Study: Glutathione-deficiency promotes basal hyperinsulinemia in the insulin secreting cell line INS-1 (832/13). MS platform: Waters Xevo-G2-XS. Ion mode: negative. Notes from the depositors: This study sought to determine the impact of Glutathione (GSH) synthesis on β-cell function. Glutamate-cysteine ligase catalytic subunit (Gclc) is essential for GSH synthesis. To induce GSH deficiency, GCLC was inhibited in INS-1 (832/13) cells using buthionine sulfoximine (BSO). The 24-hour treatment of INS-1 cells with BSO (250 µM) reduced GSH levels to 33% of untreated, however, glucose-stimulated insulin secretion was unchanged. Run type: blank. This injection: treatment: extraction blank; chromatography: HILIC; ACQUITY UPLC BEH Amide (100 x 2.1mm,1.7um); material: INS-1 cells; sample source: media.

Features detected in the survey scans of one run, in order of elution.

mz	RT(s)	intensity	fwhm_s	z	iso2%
268.058	4	3.6e3	2	-	-
198.995	5	3.7e3	3	-	-
257.241	6	3.8e3	2	-	-
234.923	7	1.7e4	8	-	-
268.061	8	3.7e3	9	-	-
242.101	8	3.9e3	6	-	-
381.112	8	3.8e3	3	1	-
257.237	9	4.1e3	5	-	-
221.031	9	9.7e3	4	-	-
269.249	9	7.3e3	7	-	-
257.241	10	4.0e3	6	-	-
216.910	10	4.0e3	3	-	-
216.913	10	4.3e3	2	-	-
215.913	11	4.8e3	10	-	-
255.906	11	3.9e3	14	-	-
254.908	11	2.8e4	3	-	-
242.104	11	3.9e3	5	-	-
238.951	11	5.6e3	2	-	-
501.133	12	6.1e3	5	1	19
216.910	12	4.4e3	4	-	-
305.081	13	1.0e4	3	1	-
254.908	14	2.7e4	4	-	-
314.872	14	1.7e4	12	-	-
238.948	14	6.2e3	2	-	-
267.067	14	4.9e3	11	-	-
278.937	16	1.1e4	11	-	-
269.249	16	7.2e3	4	1	-
238.951	16	5.4e3	4	-	-
255.395	17	5.3e3	21	-	-
269.246	18	7.3e3	7	-	-
215.913	18	5.0e3	5	-	-
257.241	18	4.0e3	3	-	-
242.101	18	3.8e3	3	-	-
258.958	18	8.5e3	9	-	-
242.104	18	4.0e3	4	-	-
248.079	19	4.8e3	5	-	-
221.028	19	1.0e4	2	-	-
280.996	19	6.7e3	18	-	-
234.923	20	1.6e4	7	-	-
498.929	21	1.1e4	1	-	-
358.166	21	4.1e3	2	-	-
100.945	21	6.4e3	1	-	-
385.138	21	4.4e3	2	-	-
433.139	22	2.9e4	2	1	-
98.948	22	1.9e4	2	-	-
449.133	22	7.4e3	2	1	-
315.011	22	7.0e3	2	-	-
218.975	22	4.6e3	1	-	-
414.095	22	4.2e3	2	-	-
415.185	22	3.6e3	2	-	-
489.274	22	3.3e4	1	1	-
231.032	22	3.0e4	1	-	-
441.200	22	2.1e4	2	-	-
417.143	22	1.5e4	1	-	-
283.111	22	1.3e4	1	-	-
757.390	22	6.0e3	2	1	-
428.209	22	4.1e3	2	-	-
355.193	22	3.9e3	3	-	-
317.138	22	1.5e4	2	1	-
418.132	22	1.1e4	2	-	-
221.028	22	9.8e3	3	-	-
217.016	22	9.0e3	2	-	-
567.330	22	6.3e3	2	-	-
221.153	22	6.1e3	2	-	-
229.159	22	5.4e3	1	-	-
597.286	22	4.8e3	2	1	-
590.291	22	4.1e3	2	-	-
155.142	22	3.7e3	2	-	-
203.001	23	2.3e4	2	1	-
361.144	23	2.2e4	2	1	-
478.197	23	9.4e3	2	1	-
375.121	23	8.1e3	2	1	-
369.326	23	3.7e4	1	-	-
324.972	23	2.7e4	2	1	-
168.988	23	8.8e3	2	-	-
375.125	23	7.4e3	2	1	-
211.036	23	4.0e3	1	-	-
377.069	23	2.7e4	2	-	-
331.028	23	2.5e4	2	1	-
433.215	23	2.4e4	1	1	-
224.055	23	1.8e4	2	-	-
201.022	23	1.2e4	2	-	-
412.967	23	1.2e4	1	-	-
477.290	23	7.7e3	3	-	-
479.355	23	7.2e3	3	-	-
493.370	23	4.4e3	3	1	-
222.076	24	4.8e4	1	-	-
421.433	24	4.4e4	1	-	-
409.275	24	3.5e4	3	1	8
349.240	24	1.6e4	1	-	-
437.307	24	1.2e4	2	1	-
451.324	24	1.1e4	3	1	-
238.072	24	1.1e4	2	-	-
462.206	24	5.2e3	2	-	-
351.220	24	2.7e4	2	-	-
271.984	24	1.4e4	2	-	-
397.003	24	9.5e3	1	-	-
79.956	24	6.0e3	2	-	-
631.224	24	4.0e3	1	-	-
506.204	24	3.7e3	1	-	-
